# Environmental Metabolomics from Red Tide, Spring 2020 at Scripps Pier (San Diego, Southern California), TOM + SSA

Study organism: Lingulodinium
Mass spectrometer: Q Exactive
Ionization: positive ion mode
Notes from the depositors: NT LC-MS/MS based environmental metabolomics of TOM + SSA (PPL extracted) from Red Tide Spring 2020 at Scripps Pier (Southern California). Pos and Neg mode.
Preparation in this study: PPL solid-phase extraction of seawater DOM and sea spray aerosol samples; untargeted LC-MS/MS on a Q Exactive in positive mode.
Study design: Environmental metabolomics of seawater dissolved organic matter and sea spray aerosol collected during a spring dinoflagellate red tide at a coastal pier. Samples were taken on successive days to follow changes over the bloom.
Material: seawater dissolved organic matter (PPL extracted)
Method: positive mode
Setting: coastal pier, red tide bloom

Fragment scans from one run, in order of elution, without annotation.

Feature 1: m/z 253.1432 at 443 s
strong (>30%): 119.0857 133.1012 147.1169 161.0962 165.0910 175.1119 179.1069 193.1224 203.1066 221.1173 235.1325 253.1409
medium (5-30%): 107.0859 207.1378

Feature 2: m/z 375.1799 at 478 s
strong (>30%): 375.1781
medium (5-30%): 93.0703 105.0703 121.0651 131.0856 145.1013 157.1013 173.0962 259.0963 269.1532 283.1334 297.1489 325.1439 343.1536

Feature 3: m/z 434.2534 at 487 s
strong (>30%): 91.0548 268.1695 376.2120 434.2574
medium (5-30%): 93.0704 105.0703 107.0859 120.0811 131.0856 150.0914 158.0964 286.1801 358.2016 416.2431

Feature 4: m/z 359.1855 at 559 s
strong (>30%): 149.0597 285.1486 327.1591 359.1834
medium (5-30%): 79.0549 81.0705 91.0547 93.0704 105.0703 117.0701 119.0858 131.0857 281.1538 309.1486

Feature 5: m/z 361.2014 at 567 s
strong (>30%): 81.0705 93.0703 105.0703 109.0651 119.0858 157.1012 269.1538 287.1281 311.1640 329.1745 343.1902 361.1989
medium (5-30%): 131.0857 227.1066

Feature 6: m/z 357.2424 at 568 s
strong (>30%): 79.0549 81.0705 91.0547 93.0704 105.0702 117.0701 119.0857 129.0700 131.0857 133.1013 143.0855 145.1013 169.1012 171.1168

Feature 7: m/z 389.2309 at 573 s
strong (>30%): 389.2320
medium (5-30%): 79.0549 81.0705 91.0548 93.0704 95.0860 105.0703 107.0859 109.0651 117.0702 119.0858 131.0856 133.1012 149.0962

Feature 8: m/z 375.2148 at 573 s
strong (>30%): 375.2146
medium (5-30%): 79.0548 81.0705 91.0547 93.0703 105.0703 109.0652 117.0701 119.0858 129.0700 131.0856 143.0856 145.1012 157.1012

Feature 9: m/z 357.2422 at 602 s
strong (>30%): 79.0548 81.0704 91.0547 93.0704 95.0860 105.0702 117.0701 119.0857 129.0700 131.0856 143.0855 145.1012 169.1011 357.2475

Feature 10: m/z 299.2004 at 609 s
strong (>30%): 79.0548 91.0547 93.0704 105.0703 107.0859 117.0702 119.0858 129.0701 131.0856 143.0856 155.0854 225.1276 239.1429 267.1379

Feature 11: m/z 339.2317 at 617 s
strong (>30%): 91.0547 93.0703 105.0702 107.0495 117.0701 119.0857 131.0856 133.1012 143.0855 161.0960 169.1012 173.0961 269.1534 339.2296

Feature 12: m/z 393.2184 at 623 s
strong (>30%): 79.0549 81.0705 91.0548 93.0704 105.0703 117.0702 119.0858 129.0700 131.0857 143.0856 145.1012 157.1011 169.1012 357.2039

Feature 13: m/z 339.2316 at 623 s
strong (>30%): 91.0547 105.0702 117.0701 119.0857 129.0700 131.0856 143.0855 145.1012 169.1012 173.0961 211.1480 271.1691 307.1482 339.2298

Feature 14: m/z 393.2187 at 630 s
strong (>30%): 81.0705 91.0547 93.0704 105.0702 117.0701 119.0857 129.0700 131.0856 133.1012 143.0857 145.1012 157.1012 169.1011 183.1168

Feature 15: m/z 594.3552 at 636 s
strong (>30%): 558.3790 594.3560
medium (5-30%): 79.0532 91.0529 104.1054 160.0945 232.1544
weak (<5%): 81.0688 93.0685 95.0841 105.0683 117.0680 119.0836 131.0834

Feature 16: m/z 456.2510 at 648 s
strong (>30%): 79.0549 81.0705 91.0548 93.0704 95.0860 105.0703 107.0859 117.0701 119.0858 131.0857 133.1013 145.1012 157.1011 169.1010

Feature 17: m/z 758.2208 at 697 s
strong (>30%): 91.0580 299.0615 359.0286
medium (5-30%): 149.0449 167.0556 221.0848 225.0424 239.0949 281.0508 285.0096 344.9753 355.0708 415.0381 429.0896

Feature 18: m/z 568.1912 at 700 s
strong (>30%): 91.0579 237.0793 285.0096 299.0617 355.0699
medium (5-30%): 149.0449 167.0555 223.0637 225.0429 281.0510 344.9768 359.0287 371.1012 415.0365

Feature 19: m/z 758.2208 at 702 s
strong (>30%): 91.0581 167.0555 299.0618 359.0287
medium (5-30%): 149.0450 221.0844 225.0429 239.0954 281.0511 285.0095 344.9768 355.0705 415.0366 429.0866

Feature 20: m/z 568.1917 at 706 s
strong (>30%): 91.0580 237.0794 285.0095 299.0617 355.0700
medium (5-30%): 149.0451 167.0557 223.0636 225.0429 281.0512 359.0290 371.1012 415.0365 486.3795

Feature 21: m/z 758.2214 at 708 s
strong (>30%): 91.0580 167.0554 299.0617 359.0286
medium (5-30%): 149.0449 221.0846 225.0427 239.0948 281.0518 285.0104 344.9762 355.0685 415.0367 429.0878

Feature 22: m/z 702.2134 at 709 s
strong (>30%): 91.0579 223.0637 225.0429 285.0096 299.0616 355.0699 359.0284 429.0887
medium (5-30%): 149.0449 167.0555 268.9783 281.0511 371.1013 373.0805

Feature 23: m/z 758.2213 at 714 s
strong (>30%): 91.0580 299.0617 359.0280
medium (5-30%): 149.0450 167.0556 221.0843 225.0429 239.0951 281.0506 283.0309 285.0099 344.9777 415.0363 429.0876

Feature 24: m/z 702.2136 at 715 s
strong (>30%): 91.0579 223.0637 225.0429 285.0095 299.0616 355.0698 359.0285 429.0888
medium (5-30%): 149.0449 167.0555 268.9782 281.0511 371.1013 373.0808

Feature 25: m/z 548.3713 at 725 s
strong (>30%): 512.3951 548.3703
medium (5-30%): 81.0706 95.0863 232.1542 357.2549
weak (<5%): 83.0862 104.1076 109.1018 121.1017 131.0340 132.1021 260.2375 467.3743

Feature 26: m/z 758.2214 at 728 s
strong (>30%): 299.0617 359.0289
medium (5-30%): 91.0580 149.0450 167.0554 221.0853 225.0426 239.0953 281.0511 285.0097 344.9758 355.0716 415.0356 429.0896

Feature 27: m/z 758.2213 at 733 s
strong (>30%): 299.0618 359.0284
medium (5-30%): 91.0580 149.0447 167.0555 221.0851 225.0429 239.0946 281.0523 285.0103 344.9773 355.0695 415.0354 429.0897

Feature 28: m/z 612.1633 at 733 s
strong (>30%): 223.0637 225.0429 299.0617 355.0698
medium (5-30%): 91.0581 227.0216 281.0511 283.0308 285.0093 297.0828 373.0810
weak (<5%): 268.9778

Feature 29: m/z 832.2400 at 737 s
strong (>30%): 91.0580 239.0947 285.0100 299.0616 355.0695
medium (5-30%): 104.1075 149.0451 167.0553 221.0838 225.0424 281.0514 344.9749 359.0269 373.0804

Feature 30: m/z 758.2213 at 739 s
strong (>30%): 91.0580 299.0615 359.0287
medium (5-30%): 149.0450 167.0555 221.0842 225.0431 239.0949 281.0508 285.0099 344.9764 355.0688 415.0360 429.0878
